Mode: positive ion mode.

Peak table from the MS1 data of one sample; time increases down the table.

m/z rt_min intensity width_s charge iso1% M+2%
467.078 1.90 6.4e3 2 - - -
556.163 1.90 5.0e3 2 - - -
210.050 1.90 4.8e3 3 - - -
107.049 1.90 4.6e3 3 - - -
470.624 1.90 4.3e3 2 - - -
272.021 1.90 4.2e3 3 - - -
385.083 1.90 4.1e3 2 - - -
518.214 1.90 4.0e3 2 - - -
247.128 1.91 1.4e4 3 - - -
272.017 1.91 4.4e3 3 - - -
550.117 1.92 8.4e3 2 - - -
439.595 1.92 7.0e3 2 - - -
294.537 1.92 4.8e3 2 - - -
458.572 1.92 4.1e3 2 - - -
339.068 1.92 4.0e3 19 - - -
573.143 1.92 1.5e4 2 - - -
279.092 1.92 7.6e3 26 1 23 -
112.050 1.93 1.4e4 2 - - -
462.100 1.93 9.9e3 2 - - -
589.139 1.93 5.7e3 2 1 31 -
315.055 1.93 4.3e3 1 - - -
314.044 1.93 3.6e3 2 - - -
367.148 1.93 2.7e4 2 1 17 -
336.070 1.93 2.6e4 2 1 13 -
306.049 1.93 1.7e4 2 - - -
617.203 1.93 9.6e3 2 - - -
587.615 1.94 4.2e3 2 3 95 -
441.220 1.94 4.0e3 2 - - -
322.228 1.94 4.0e3 2 - - -
450.453 1.94 3.6e3 2 - - -
401.213 1.95 9.9e3 2 1 24 -
262.083 1.96 1.8e4 2 1 17 -
184.005 1.96 6.9e3 4 - - -
480.254 1.96 3.6e3 2 - - -
250.093 1.96 1.4e4 1 - - -
412.248 1.96 5.8e3 2 - - -
412.699 1.96 5.6e3 2 2 54 -
263.596 1.97 1.5e4 2 - - -
342.165 1.97 1.3e4 2 - - -
574.128 1.97 8.4e3 2 - - -
306.542 1.97 5.3e3 2 - - -
218.977 1.97 3.8e3 4 - - -
187.055 1.97 3.8e3 7 - - -
432.250 1.97 3.6e3 3 - - -
305.085 1.98 2.2e4 2 - - -
328.695 1.98 6.7e3 2 2 55 -
321.060 1.98 4.6e3 2 - - -
376.171 1.98 3.6e3 3 - - -
282.119 1.98 3.2e4 2 - - -
150.077 1.98 6.6e3 2 - - -
265.080 1.98 4.4e3 2 - - -
534.218 1.98 3.6e3 2 - - -
236.999 1.99 4.6e3 6 - - -
236.073 2.00 8.7e3 4 - - -
218.151 2.00 5.8e3 5 - - -
257.975 2.00 5.3e3 2 - - -
118.122 2.01 6.1e3 15 - - -
203.033 2.01 4.7e3 14 - - -
198.940 2.02 1.8e4 1 - - -
88.951 2.02 1.8e4 1 - - -
318.879 2.02 1.2e4 2 - - -
231.908 2.02 1.2e4 6 - - -
77.038 2.02 1.1e4 1 - - -
100.112 2.02 9.3e3 2 - - -
350.833 2.02 8.0e3 2 - - -
101.949 2.02 3.9e3 15 - - -
216.951 2.02 3.5e3 3 - - -
185.022 2.02 7.3e3 19 - - -
272.936 2.02 6.1e3 4 - - -
239.966 2.02 5.0e3 7 - - -
370.729 2.03 3.7e3 2 - - -
389.239 2.03 3.6e3 3 - - -
427.226 2.04 6.9e3 2 2 46 -
375.243 2.04 5.2e3 3 2 40 -
79.018 2.04 5.0e3 25 - - -
316.176 2.05 7.0e3 2 - - -
218.151 2.05 6.0e3 2 - - -
247.128 2.05 1.8e4 2 - - -
472.239 2.05 1.1e4 2 1 22 -
201.123 2.05 6.4e3 2 - - -
137.045 2.05 5.4e3 2 - - -
376.169 2.05 3.7e3 2 - - -
372.689 2.06 3.8e3 2 2 39 -
311.124 2.06 1.1e4 2 1 16 -
276.181 2.06 1.1e4 3 - - -
295.130 2.07 2.3e4 2 1 14 -
202.013 2.07 4.6e3 10 - - -
407.228 2.07 3.7e3 3 - - -
468.742 2.07 3.6e3 2 - - -
395.906 2.08 5.1e3 2 - - -
360.202 2.08 4.8e3 2 3 51 -
290.945 2.08 6.2e3 129 - - -
239.966 2.08 5.0e3 2 - - -
129.979 2.09 4.5e3 17 - - -
231.904 2.09 4.5e3 2 - - -
255.942 2.09 1.0e4 4 - - -
272.933 2.09 6.0e3 7 - - -
176.554 2.09 4.3e3 255 - - -
320.855 2.10 7.2e3 2 3 53 -
181.071 2.10 5.4e3 2 - - -
383.025 2.10 4.0e3 2 - - -
242.100 2.11 2.8e4 1 - - -
258.064 2.11 2.5e4 2 - - -
138.543 2.11 8.6e3 3 - - -
129.537 2.11 8.5e3 2 - - -
150.049 2.11 7.5e3 2 2 16 -
236.073 2.11 7.5e3 4 - - -
276.075 2.11 6.2e3 2 - - -
317.100 2.11 4.0e3 2 - - -
138.541 2.11 8.2e3 2 - - -
299.090 2.11 6.2e3 2 - - -
376.170 2.11 4.4e3 2 - - -
189.123 2.13 4.0e3 2 - - -
252.071 2.13 1.2e4 2 - - -
334.111 2.13 6.7e3 2 1 21 -
236.070 2.15 6.6e3 4 - - -
424.201 2.15 5.9e3 1 - - -
201.123 2.15 1.2e4 2 1 11 -
229.118 2.15 8.8e3 2 - - -
120.080 2.16 2.6e4 2 1 8 -
223.109 2.16 1.8e4 2 - - -
423.222 2.16 3.5e3 2 - - -
139.018 2.16 8.6e3 128 - - -
203.111 2.16 6.8e3 1 2 25 -
218.151 2.16 6.5e3 6 - - -
169.045 2.16 3.9e3 15 - - -
431.533 2.17 1.2e4 2 3 60 -
635.803 2.17 6.4e3 2 2 71 -
453.881 2.17 4.7e3 2 - - -
301.132 2.18 1.4e4 2 - - -
236.073 2.18 6.5e3 4 - - -
406.233 2.18 5.8e3 2 3 58 -
243.133 2.18 4.7e3 3 - - -
408.884 2.19 1.6e4 2 3 65 -
128.019 2.19 1.3e4 122 - - -
207.110 2.19 1.1e4 1 - - -
410.723 2.19 5.8e3 2 - - -
368.209 2.19 3.8e3 3 2 61 -
255.945 2.20 1.1e4 7 - - -
389.239 2.20 3.8e3 2 - - -
201.042 2.20 3.6e3 1 - - -
361.170 2.20 4.5e3 3 - - -
236.999 2.21 4.3e3 7 - - -
193.055 2.21 4.1e3 3 - - -
224.097 2.22 2.6e4 3 1 12 -
176.049 2.22 2.3e4 3 - - -
102.037 2.22 1.5e4 2 - - -
124.075 2.22 1.4e4 3 - - -
191.117 2.22 1.1e4 3 - - -
334.161 2.22 8.7e3 2 1 23 -
177.102 2.22 6.4e3 3 - - -
181.079 2.22 5.1e3 3 - - -
148.075 2.22 4.3e3 2 - - -
130.055 2.22 4.2e3 1 - - -
317.560 2.22 4.2e3 1 - - -
353.102 2.22 3.8e3 4 - - -
297.169 2.22 2.2e4 2 2 34 -
228.100 2.22 2.0e4 2 2 21 -
417.454 2.22 9.5e3 2 - - -
446.259 2.22 3.8e3 3 - - -
729.412 2.23 5.4e3 2 1 38 -
472.755 2.23 4.5e3 2 - - -
630.342 2.23 4.1e3 2 - - -
356.206 2.23 3.6e3 2 - - -
517.260 2.23 1.1e4 3 1 25 -
384.185 2.23 8.8e3 2 2 40 -
554.301 2.23 4.5e3 2 3 91 -
585.286 2.23 4.2e3 3 - - -
147.035 2.23 3.8e3 29 - - -
504.275 2.24 4.4e3 3 - - -
302.195 2.24 1.3e4 2 - - -
485.358 2.24 6.5e3 2 1 28 -
255.942 2.25 1.1e4 5 - - -
210.060 2.25 4.5e3 2 - - -
203.032 2.25 4.4e3 9 - - -
167.549 2.25 4.1e3 23 - - -
380.209 2.26 5.8e3 2 2 42 -
244.050 2.26 5.5e3 2 - - -
229.152 2.26 9.0e3 3 - - -
226.040 2.26 7.8e3 3 - - -
586.340 2.26 6.8e3 2 2 50 -
480.261 2.26 3.6e3 3 - - -
164.093 2.27 1.6e4 2 - - -
297.135 2.27 1.3e4 2 - - -
270.191 2.27 4.6e3 2 - - -
129.978 2.27 4.0e3 5 - - -
142.976 2.27 2.5e4 24 - - -
118.122 2.27 5.5e3 4 - - -
400.229 2.28 4.9e3 2 - - -
181.071 2.28 7.5e3 2 - - -
523.684 2.28 3.7e3 2 - - -
257.979 2.29 5.2e3 3 - - -
340.684 2.29 4.0e3 4 2 56 -
500.921 2.29 7.0e3 3 3 81 -
136.062 2.30 2.0e4 2 - - -
239.149 2.30 8.2e3 3 - - -
320.077 2.30 7.8e3 2 - - -
230.138 2.30 4.9e3 5 - - -
561.818 2.30 3.6e3 2 - - -
494.012 2.31 6.9e3 2 2 61 -
494.261 2.31 6.7e3 2 - - -
375.186 2.31 5.6e3 4 - - -
257.975 2.31 5.4e3 16 - - -
236.995 2.31 4.4e3 3 - - -
571.057 2.31 4.1e3 3 2 50 -
570.808 2.31 3.9e3 2 2 97 -
502.265 2.31 7.7e3 2 3 76 -
236.073 2.32 5.4e3 3 - - -
551.558 2.32 4.7e3 2 - - -
334.137 2.32 6.6e3 1 - - -
148.111 2.33 1.3e4 2 1 11 -
346.219 2.33 1.2e4 2 - - -
348.175 2.33 6.5e3 3 - - -
417.902 2.33 3.8e3 2 3 122 -
289.049 2.33 2.8e4 2 1 17 3
227.078 2.33 2.7e4 2 1 12 -
243.184 2.33 2.6e4 2 - - -
142.065 2.33 2.5e4 2 - - -
243.044 2.33 1.4e4 2 - - -
306.039 2.33 1.3e4 3 1 12 -
447.134 2.33 1.1e4 2 1 30 -
160.076 2.33 9.9e3 2 - - -
373.002 2.33 8.6e3 3 - - -
341.011 2.33 6.2e3 2 - - -
302.079 2.33 5.2e3 2 - - -
130.064 2.34 2.2e4 2 1 14 -
438.589 2.34 6.2e3 1 3 76 -
91.054 2.34 6.1e3 2 - - -
586.299 2.34 5.4e3 2 2 43 -
249.059 2.34 3.6e3 2 - - -
261.143 2.34 1.4e4 2 - - -
622.328 2.34 9.6e3 3 - - -
622.581 2.34 5.3e3 2 - - -
498.062 2.34 5.3e3 3 - - -
389.203 2.34 4.7e3 3 1 23 -
639.334 2.34 3.9e3 3 - - -
498.262 2.34 3.7e3 3 - - -
586.544 2.34 3.7e3 3 - - -
414.907 2.35 5.6e3 2 3 78 -
366.186 2.35 4.9e3 2 3 60 -
416.251 2.35 3.8e3 3 - - -
708.364 2.35 3.7e3 3 - - -
325.522 2.36 6.2e3 2 - - -
487.772 2.36 4.3e3 2 - - -
639.834 2.36 4.1e3 4 2 75 -
566.888 2.36 3.9e3 2 - - -
325.852 2.36 3.6e3 2 - - -
386.627 2.37 2.4e4 2 2 35 -
734.300 2.37 2.3e4 2 1 31 13
298.039 2.37 5.6e3 14 - - -
297.167 2.37 5.5e3 3 - - -
405.601 2.37 4.9e3 2 - - -
367.655 2.37 4.2e3 2 - - -
199.188 2.37 4.0e3 109 - - -
378.637 2.37 3.9e3 2 - - -
410.227 2.37 3.8e3 2 - - -
441.331 2.38 1.0e4 2 1 26 -
221.169 2.38 9.1e3 2 - - -
577.262 2.38 8.3e3 2 - - -
475.254 2.38 5.9e3 3 2 59 -
376.171 2.38 6.9e3 3 - - -
475.504 2.38 6.3e3 2 - - -
633.669 2.38 4.5e3 3 - - -
418.232 2.38 4.4e3 1 - - -
169.045 2.38 4.2e3 82 - - -
532.778 2.39 6.2e3 2 - - -
532.534 2.39 5.1e3 3 - - -
379.634 2.39 4.5e3 3 - - -
332.180 2.39 4.4e3 3 - - -
255.945 2.39 1.1e4 8 - - -
534.624 2.39 8.0e3 2 - - -
480.778 2.39 7.3e3 2 2 51 -
400.971 2.39 6.3e3 2 2 40 -
401.223 2.39 5.5e3 2 - - -
533.028 2.39 3.6e3 3 - - -
682.036 2.39 3.6e3 3 3 147 -
304.491 2.40 7.3e3 2 3 50 -
257.979 2.40 4.6e3 3 - - -
448.250 2.40 1.2e4 2 2 48 -
459.242 2.40 1.1e4 2 2 42 -
456.239 2.40 9.1e3 3 2 49 -
442.480 2.40 4.0e3 2 1 40 -
692.050 2.40 3.8e3 2 3 107 -
276.181 2.41 2.8e4 3 1 12 -
438.258 2.41 8.1e3 3 - - -
873.506 2.41 6.2e3 2 1 43 -
412.561 2.41 5.1e3 5 2 39 -
565.044 2.41 4.5e3 2 - - -
564.789 2.41 3.9e3 3 2 65 -
590.300 2.41 9.4e3 2 - - -
590.058 2.41 5.7e3 3 2 87 -
390.186 2.42 1.3e4 2 1 17 -
132.101 2.42 5.9e3 2 - - -
362.191 2.42 1.2e4 2 - - -
676.084 2.42 4.1e3 2 2 100 -
718.306 2.43 5.9e3 2 1 32 24
298.044 2.43 5.3e3 3 - - -
231.907 2.43 5.0e3 11 - - -
283.175 2.44 1.9e4 2 - - -
321.128 2.44 4.0e3 2 - - -
686.313 2.44 4.7e3 3 - - -
155.154 2.45 1.6e4 2 1 12 -
316.210 2.45 1.1e4 2 1 18 -
406.555 2.45 5.8e3 2 3 62 -
316.052 2.45 3.6e3 96 - - -
301.118 2.46 6.2e3 3 - - -
437.728 2.47 1.2e4 2 2 45 -
506.520 2.47 4.6e3 2 - - -
506.276 2.47 4.4e3 2 2 63 -
470.723 2.48 4.9e3 2 - - -
257.979 2.48 4.9e3 2 - - -
333.878 2.48 6.6e3 2 3 56 -
239.966 2.48 6.1e3 19 - - -
424.895 2.49 6.5e3 2 3 68 -
384.770 2.49 1.3e4 2 2 48 -
244.155 2.49 6.9e3 2 - - -
70.013 2.49 5.2e3 111 - - -
668.348 2.49 3.6e3 2 - - -
520.243 2.50 7.4e3 2 3 67 -
760.882 2.50 4.5e3 2 2 90 -
222.150 2.51 7.1e3 2 - - -
438.915 2.51 3.6e3 2 3 64 -
188.070 2.51 7.5e3 3 - - -
344.183 2.51 4.6e3 3 - - -
147.035 2.51 4.2e3 18 - - -
285.100 2.51 4.1e3 3 - - -
198.940 2.52 2.0e4 1 - - -
318.879 2.52 1.4e4 2 - - -
188.919 2.52 1.3e4 2 - - -
88.022 2.52 1.3e4 2 - - -
151.034 2.52 1.0e4 39 1 9 -
120.080 2.52 8.8e3 3 - - -
280.095 2.52 8.0e3 1 - - -
77.037 2.52 5.0e3 1 - - -
229.142 2.52 4.2e3 2 - - -
216.951 2.52 4.2e3 2 - - -
100.110 2.52 4.0e3 2 - - -
585.376 2.52 6.7e3 2 - - -
432.829 2.52 3.8e3 2 - - -
167.012 2.53 1.7e4 124 - - -
218.974 2.53 4.4e3 15 - - -
765.368 2.53 7.5e3 2 2 82 -
523.232 2.53 7.5e3 2 3 84 -
392.675 2.53 6.3e3 2 2 41 -
392.931 2.53 4.8e3 2 2 29 -
295.128 2.54 2.1e4 2 1 15 -
218.151 2.54 6.4e3 76 - - -
195.086 2.54 5.2e3 2 - - -
167.548 2.54 4.8e3 40 - - -
166.086 2.54 4.3e3 2 - - -
130.158 2.55 4.2e3 7 - - -
560.255 2.55 3.6e3 2 3 74 -
327.200 2.56 2.9e4 2 1 13 -
344.227 2.56 1.8e4 2 1 14 -
396.176 2.56 6.9e3 2 - - -
272.936 2.56 6.7e3 4 - - -
600.115 2.56 5.1e3 2 - - -
365.154 2.56 4.9e3 2 - - -
500.263 2.56 6.5e3 2 3 48 -
396.172 2.56 6.3e3 2 - - -
600.310 2.56 5.6e3 2 - - -
500.097 2.56 3.6e3 2 3 135 -
547.759 2.57 6.2e3 2 2 74 -
653.327 2.57 5.4e3 3 - - -
126.990 2.57 4.9e3 44 - - -
236.073 2.57 4.2e3 12 - - -
637.301 2.57 3.9e3 3 3 113 -
272.933 2.58 7.4e3 13 - - -
118.122 2.58 5.7e3 3 - - -
236.070 2.58 4.0e3 6 - - -
472.286 2.59 4.7e3 3 2 50 -
564.316 2.59 1.3e4 2 2 47 -
583.280 2.59 4.1e3 2 2 67 -
246.170 2.60 1.8e4 3 - - -
661.202 2.60 1.0e4 3 - - -
627.997 2.60 9.1e3 2 - - -
627.830 2.60 7.6e3 3 3 84 -
575.304 2.60 6.2e3 2 2 53 -
538.281 2.60 5.9e3 2 - - -
950.290 2.60 4.9e3 3 - - -
627.660 2.60 4.1e3 2 - - -
578.805 2.60 3.6e3 2 - - -
660.776 2.60 3.0e4 2 - - -
660.918 2.60 2.8e4 2 - - -
770.734 2.60 2.7e4 2 - - -
621.320 2.60 2.5e4 2 - - -
660.634 2.60 2.4e4 2 - - -
679.067 2.60 2.3e4 3 - - -
770.567 2.60 2.3e4 2 3 116 -
710.511 2.60 2.2e4 2 - - -
679.215 2.60 2.1e4 2 - - -
661.061 2.60 1.9e4 2 - - -
792.078 2.60 1.8e4 2 - - -
771.068 2.60 1.8e4 2 - - -
678.927 2.60 1.7e4 2 - - -
679.354 2.60 1.4e4 2 - - -
578.432 2.60 1.4e4 2 - - -
578.304 2.60 1.4e4 3 - - -
792.414 2.60 1.1e4 3 - - -
710.650 2.60 9.6e3 2 - - -
